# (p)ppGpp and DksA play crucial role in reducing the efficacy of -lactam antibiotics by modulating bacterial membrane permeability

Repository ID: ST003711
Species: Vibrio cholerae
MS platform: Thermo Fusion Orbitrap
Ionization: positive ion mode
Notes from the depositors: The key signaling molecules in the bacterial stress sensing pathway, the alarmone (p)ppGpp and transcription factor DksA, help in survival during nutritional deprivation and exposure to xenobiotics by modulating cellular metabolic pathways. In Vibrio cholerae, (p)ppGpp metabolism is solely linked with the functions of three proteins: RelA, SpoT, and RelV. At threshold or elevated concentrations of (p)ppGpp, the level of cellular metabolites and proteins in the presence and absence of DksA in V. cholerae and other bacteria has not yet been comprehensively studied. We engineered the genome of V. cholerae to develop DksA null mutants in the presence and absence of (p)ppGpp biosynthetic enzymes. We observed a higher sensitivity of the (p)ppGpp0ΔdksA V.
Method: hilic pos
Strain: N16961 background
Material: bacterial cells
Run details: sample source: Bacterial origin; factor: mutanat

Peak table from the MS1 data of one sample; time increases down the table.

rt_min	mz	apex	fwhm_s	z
21.71	101.1074	7.4e3	115	-
21.71	947.2850	5.2e3	50	-
21.71	528.4107	4.2e3	12	-
21.74	481.6243	8.2e3	128	-
21.74	770.3038	5.2e3	28	-
21.74	230.8101	5.1e3	51	-
21.77	512.5641	5.9e3	83	-
21.77	764.3490	4.7e3	59	-
21.79	766.3095	7.4e3	71	-
21.79	213.2074	6.1e3	28	-
21.79	191.1040	4.6e3	16	-
21.82	403.6969	5.1e3	53	-
21.85	525.2811	4.9e3	20	-
21.88	184.1445	4.0e4	73	-
21.88	388.3422	6.6e3	53	-
21.88	968.2143	4.5e3	16	-
21.88	359.2065	4.3e3	18	-
21.88	797.7439	4.3e3	16	-
21.91	190.8234	6.9e3	48	-
21.91	760.2201	5.7e3	18	-
21.91	306.2640	4.2e3	18	-
21.94	178.1339	1.1e4	23	-
21.94	425.6632	6.0e3	99	-
21.94	969.1749	5.5e3	48	-
21.94	433.2417	4.9e3	32	-
21.94	320.7221	4.4e3	12	-
21.97	936.2663	5.1e3	32	-
21.97	342.6832	5.1e3	41	-
21.97	133.0860	4.3e3	20	-
22.00	839.6043	5.1e3	12	-
22.00	257.2475	4.8e3	12	-
22.00	307.1905	4.3e3	20	-
22.03	891.4491	6.1e3	27	-
22.03	964.2196	4.7e3	34	-
22.06	538.1624	5.3e3	16	-
22.06	235.1904	5.3e3	76	-
22.06	799.7427	5.1e3	28	-
22.06	324.7405	4.8e3	25	-
22.06	624.4363	4.2e3	16	-
22.09	403.1107	5.8e3	101	-
22.12	169.0374	5.5e3	78	-
22.12	523.6008	4.6e3	12	-
22.15	915.3368	5.3e3	60	-
22.15	957.1955	5.1e3	39	-
22.15	414.4056	4.7e3	20	-
22.15	118.0945	4.5e3	30	-
22.18	128.1435	1.5e4	35	-
22.18	909.3449	5.3e3	11	-
22.18	894.4073	4.9e3	37	-
22.18	132.1020	4.6e3	30	-
22.18	706.3535	4.2e3	14	-
22.21	217.1071	5.5e3	35	-
22.21	958.1563	5.1e3	34	-
22.21	139.0696	4.4e3	20	-
22.24	263.2494	6.8e3	48	-
22.24	438.6311	5.0e3	25	-
22.24	131.0816	4.9e3	12	-
22.24	267.1720	4.8e3	28	-
22.24	750.3358	4.2e3	21	-
22.27	848.5538	5.5e3	37	-
22.27	846.5567	5.4e3	16	-
22.27	584.4731	4.6e3	18	-
22.30	967.1773	5.3e3	32	-
22.30	200.1839	5.1e3	51	-
22.30	133.0860	4.5e3	11	-
22.33	124.0870	5.3e3	62	-
22.36	381.2174	6.6e3	129	-
22.36	314.7988	6.1e3	126	-
22.36	886.4938	6.1e3	46	-
22.39	240.8662	6.3e3	59	-
22.39	101.0962	4.6e3	30	-
22.42	969.1751	6.1e3	23	-
22.44	351.3300	6.5e3	43	-
22.44	433.2416	5.0e3	21	-
22.44	829.6219	4.3e3	9	-
22.44	228.8131	4.2e3	35	-
22.47	434.3127	4.1e4	9	-
22.47	414.2153	2.3e4	9	-
22.47	374.6860	4.2e3	21	-
22.53	127.1230	4.6e3	12	-
22.56	190.8231	5.1e3	16	-
22.59	760.2196	5.8e3	18	-
22.59	839.6041	4.6e3	28	-
22.62	310.3105	4.2e3	16	-
22.68	972.1330	4.7e3	20	-
22.68	524.5433	4.5e3	16	-
22.71	451.1729	4.4e3	21	-
22.71	257.2475	4.2e3	23	-
22.74	115.0867	4.4e3	28	-
22.77	480.2805	8.1e3	122	-
22.77	777.8521	6.8e3	71	-
22.80	293.1959	4.2e3	16	-
22.80	663.4357	4.2e3	9	-
22.89	414.2153	3.0e4	7	-
